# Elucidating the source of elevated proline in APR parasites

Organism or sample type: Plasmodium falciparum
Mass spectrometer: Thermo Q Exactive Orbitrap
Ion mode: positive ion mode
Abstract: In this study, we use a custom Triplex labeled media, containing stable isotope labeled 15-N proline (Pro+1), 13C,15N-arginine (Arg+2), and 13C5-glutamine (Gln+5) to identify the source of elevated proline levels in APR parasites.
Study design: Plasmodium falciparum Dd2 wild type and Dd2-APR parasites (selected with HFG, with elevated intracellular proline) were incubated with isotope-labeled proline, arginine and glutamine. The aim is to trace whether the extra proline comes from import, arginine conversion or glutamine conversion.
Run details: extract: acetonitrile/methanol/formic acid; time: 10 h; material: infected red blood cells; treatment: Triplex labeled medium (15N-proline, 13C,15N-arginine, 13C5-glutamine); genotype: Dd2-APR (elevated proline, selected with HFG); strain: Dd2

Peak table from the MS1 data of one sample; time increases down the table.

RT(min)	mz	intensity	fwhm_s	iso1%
1.90	172.134	2.0e5	3	-
1.90	573.489	1.9e5	2	-
1.90	227.212	1.9e5	2	-
1.90	84.044	1.9e5	10	-
1.90	198.113	1.8e5	5	-
1.90	173.081	1.8e5	3	-
1.90	235.133	1.7e5	7	-
1.90	157.123	1.7e5	3	-
1.90	205.123	1.6e5	6	-
1.90	95.049	1.6e5	9	-
1.90	137.060	1.6e5	4	-
1.90	229.107	1.5e5	8	-
1.90	407.182	1.4e5	3	-
1.90	159.117	1.4e5	3	-
1.90	251.201	1.4e5	3	-
1.90	210.077	1.4e5	4	-
1.90	93.070	1.4e5	4	-
1.90	458.349	1.4e5	2	-
1.90	210.149	1.4e5	10	-
1.90	526.432	1.3e5	2	-
1.90	437.374	1.3e5	1	-
1.90	219.138	1.2e5	4	-
1.90	273.134	1.1e5	8	-
1.90	599.505	6.2e5	3	34
1.90	605.551	5.6e5	3	38
1.90	730.169	5.6e5	4	37
1.90	341.306	3.9e5	3	-
1.90	209.118	3.6e5	5	-
1.90	625.521	3.4e5	3	45
1.90	659.160	3.3e5	3	65
1.90	230.103	3.3e5	4	-
1.90	285.170	2.8e5	3	-
1.90	215.165	2.7e5	3	-
1.90	482.406	2.3e5	2	-
1.90	165.128	2.2e5	3	-
1.90	127.076	2.1e5	4	-
1.90	180.066	2.0e5	3	-
1.90	208.061	1.9e5	2	-
1.90	137.133	1.7e5	3	-
1.90	257.223	1.7e5	2	-
1.90	157.086	1.6e5	7	-
1.90	203.092	1.6e5	6	-
1.90	180.102	1.5e5	4	-
1.90	347.125	1.5e5	3	-
1.90	267.113	1.5e5	3	-
1.90	691.186	1.4e5	3	-
1.90	302.103	1.3e5	2	-
1.90	397.383	1.3e5	2	-
1.90	208.097	1.1e5	3	-
1.90	138.055	1.1e5	6	-
1.90	623.251	2.6e5	3	47
1.90	210.186	2.3e5	4	-
1.90	125.060	1.6e5	6	-
1.90	319.129	1.1e5	3	-
1.91	83.060	7.8e5	8	-
1.91	216.196	3.5e5	4	-
1.91	170.027	2.2e5	13	-
1.91	692.193	2.1e5	4	-
1.91	727.159	1.8e5	3	-
1.91	726.153	1.7e5	2	-
1.91	216.095	1.6e5	4	-
1.91	138.092	1.3e5	24	-
1.91	77.038	7.5e5	3	-
1.91	729.174	6.8e5	3	-
1.91	170.118	1.9e5	7	-
1.91	196.061	1.8e5	4	-
1.91	184.134	1.4e5	5	-
1.91	677.169	1.4e5	2	-
1.91	122.097	1.1e5	3	-
1.92	239.149	4.8e5	17	-
1.92	212.074	4.2e5	8	-
1.92	647.196	2.6e5	6	87
1.92	99.081	2.5e5	9	-
1.92	207.160	2.2e5	8	-
1.92	230.140	2.2e5	9	-
1.92	262.181	1.8e5	7	-
1.92	130.159	1.5e5	8	-
1.92	551.633	1.3e5	3	-
1.92	119.069	3.1e5	6	-
1.92	300.202	1.3e5	12	-
1.92	654.688	1.3e5	2	-
1.94	550.630	2.7e5	6	-
1.94	283.176	2.9e5	11	-
1.94	80.948	2.8e5	11	-
1.94	176.962	1.6e5	7	-
1.94	133.086	1.4e5	15	-
1.94	344.229	1.2e5	8	-
1.94	332.332	1.2e5	7	-
1.94	127.076	1.2e5	5	-
1.94	101.071	1.4e5	9	-
1.94	82.945	1.1e5	7	-
1.95	214.101	2.3e5	2	-
1.95	214.054	1.3e5	3	-
1.96	123.092	3.7e5	92	-
1.96	210.059	3.1e5	14	-
1.97	285.047	2.1e5	10	-
1.97	214.125	1.3e5	2	-
1.97	448.052	3.0e5	10	-
1.97	179.041	2.9e5	10	-
1.97	177.044	2.8e5	10	-
1.97	393.051	1.9e5	8	-
1.97	186.222	1.5e5	8	-
1.98	497.061	1.9e5	9	-
1.98	711.070	1.2e5	8	-
1.98	499.058	2.6e5	9	-
1.98	501.055	2.1e5	8	-
1.98	287.044	1.4e5	7	-
1.99	446.054	4.7e5	10	-
1.99	442.060	1.6e5	9	-
1.99	450.049	1.3e5	9	-
1.99	338.051	6.8e5	11	-
1.99	637.306	6.2e5	5	33
1.99	340.048	5.6e5	11	-
1.99	444.057	4.8e5	9	-
1.99	336.054	4.2e5	6	-
1.99	342.045	2.7e5	6	-
1.99	654.333	2.4e5	5	44
2.00	100.102	1.3e5	7	-
2.00	713.068	1.2e5	6	-
2.01	347.954	1.4e5	14	-
2.05	307.097	1.4e5	8	-
2.08	462.350	1.5e5	1	-
2.13	77.038	1.9e5	6	-
2.13	125.084	1.1e5	14	-
2.20	90.055	1.6e5	7	-
2.21	176.106	3.8e5	5	10
2.21	399.251	3.7e5	13	-
2.23	125.084	1.2e5	17	-
2.23	143.959	1.2e5	7	-
2.24	113.071	3.0e5	1	-
2.24	135.079	2.3e5	5	-
2.24	141.984	2.1e5	9	-
2.24	134.072	1.2e5	1	-
2.24	152.082	1.2e5	1	-
2.24	109.076	1.1e5	1	-
2.24	111.020	7.1e5	3	-
2.24	139.988	5.6e5	9	-
2.24	112.018	2.9e5	4	-
2.24	186.981	2.1e5	8	-
2.24	99.512	1.5e5	2	-
2.24	140.996	1.5e5	8	-
2.24	108.518	1.2e5	3	-
2.24	184.986	5.3e5	9	-
2.25	668.130	1.2e5	3	-
2.25	371.124	1.1e5	5	-
2.25	653.144	3.0e5	6	-
2.25	641.262	2.6e5	3	40
2.26	565.568	3.3e5	2	40
2.26	391.151	1.6e5	4	26
2.26	494.193	1.5e5	3	-
2.26	283.108	1.4e5	5	-
2.26	315.134	6.1e5	3	18
2.26	537.536	5.0e5	2	39
2.26	256.227	4.0e5	2	16
2.26	333.145	3.7e5	8	25
2.26	244.082	2.6e5	3	-
2.26	84.044	1.6e5	40	-
2.26	172.170	1.3e5	2	-
2.26	373.140	1.2e5	2	-
2.26	655.277	1.1e5	3	43
2.27	109.101	3.5e5	3	8
2.27	242.212	2.7e5	2	16
2.27	229.180	2.2e5	2	-
2.27	255.113	1.3e5	3	-
2.27	377.171	1.3e5	4	-
2.27	328.321	4.2e5	2	25
2.27	197.154	4.0e5	2	22
2.27	161.133	2.5e5	2	-
2.27	98.060	2.4e5	3	-
2.27	95.086	2.1e5	3	-
2.27	375.156	1.8e5	3	30
2.27	77.038	1.8e5	5	-
2.27	300.290	1.7e5	2	-
2.27	151.148	1.7e5	2	-
2.27	254.212	1.6e5	2	-
2.27	326.306	1.5e5	2	-
2.27	345.145	1.4e5	4	26
2.27	250.178	1.4e5	2	-
2.27	215.165	1.4e5	2	-
2.27	133.101	1.4e5	3	-
2.27	121.101	1.2e5	5	-
2.27	115.076	1.2e5	3	-
2.27	81.070	1.1e5	3	-
2.28	179.143	4.1e5	2	12
2.28	180.175	1.1e5	2	-
2.28	217.108	1.6e5	5	-
2.28	207.160	2.6e5	3	-
2.28	209.154	2.3e5	2	17
2.28	200.165	2.0e5	4	-
2.28	224.092	1.6e5	5	-
2.29	203.092	1.2e5	7	-
2.30	279.094	5.8e5	2	17
2.31	212.165	3.8e5	6	13
2.32	198.149	2.1e5	7	-
2.34	176.106	1.4e5	1	-
2.34	77.038	2.0e5	2	-
2.35	212.092	1.8e5	10	-
2.35	102.091	1.4e5	9	-
2.37	462.350	3.8e5	1	-
2.37	242.175	1.3e5	6	-
